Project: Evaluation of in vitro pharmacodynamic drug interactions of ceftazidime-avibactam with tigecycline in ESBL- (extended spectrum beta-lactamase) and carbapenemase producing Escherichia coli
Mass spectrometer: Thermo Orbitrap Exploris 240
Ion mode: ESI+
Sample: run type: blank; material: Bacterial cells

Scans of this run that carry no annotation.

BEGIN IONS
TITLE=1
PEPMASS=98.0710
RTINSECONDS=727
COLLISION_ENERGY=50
98.0714 100
53.4058 43
53.3578 34
53.8264 31
END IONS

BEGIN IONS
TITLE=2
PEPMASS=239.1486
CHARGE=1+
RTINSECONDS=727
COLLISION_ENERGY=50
228.4300 100
228.3992 57
100.5148 32
86.7757 30
158.6991 27
59.9308 27
52.8151 26
END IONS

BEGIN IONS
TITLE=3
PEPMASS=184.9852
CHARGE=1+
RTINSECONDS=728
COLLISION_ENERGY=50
128.6995 100
145.3239 97
48.6843 93
107.7084 91
75.0021 90
END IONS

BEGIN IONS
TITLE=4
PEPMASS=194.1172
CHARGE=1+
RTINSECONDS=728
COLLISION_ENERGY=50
135.0441 100
58.0650 32
194.1190 29
121.1174 23
END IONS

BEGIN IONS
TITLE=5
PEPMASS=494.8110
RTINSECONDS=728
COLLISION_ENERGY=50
228.4112 100
63.9230 35
294.5881 34
63.1341 34
364.5505 33
121.4237 33
169.3132 33
252.7911 32
142.1810 30
END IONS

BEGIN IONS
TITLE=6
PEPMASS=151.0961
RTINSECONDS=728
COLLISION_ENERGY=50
42.0468 100
45.0337 97
48.0612 93
END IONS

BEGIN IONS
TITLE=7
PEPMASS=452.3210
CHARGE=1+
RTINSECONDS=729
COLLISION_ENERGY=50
155.0722 100
70.9265 91
298.7290 90
77.9316 90
88.9931 87
END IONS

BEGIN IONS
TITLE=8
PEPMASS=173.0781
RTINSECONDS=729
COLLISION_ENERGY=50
65.3075 100
103.4307 100
65.6206 96
55.3338 95
47.2672 90
END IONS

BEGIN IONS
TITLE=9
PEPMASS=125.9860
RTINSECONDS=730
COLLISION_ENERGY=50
98.5365 100
END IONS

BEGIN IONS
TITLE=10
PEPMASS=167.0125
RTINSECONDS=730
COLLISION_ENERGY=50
121.0841 100
56.0585 43
84.9597 38
160.8467 37
END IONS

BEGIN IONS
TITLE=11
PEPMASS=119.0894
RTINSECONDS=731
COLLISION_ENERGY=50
44.2563 100
82.1633 97
84.1217 81
51.0385 80
END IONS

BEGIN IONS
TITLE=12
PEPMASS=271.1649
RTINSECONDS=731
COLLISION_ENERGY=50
228.4067 100
228.4356 79
161.6335 44
64.2184 42
50.2987 42
115.8632 39
94.5952 38
END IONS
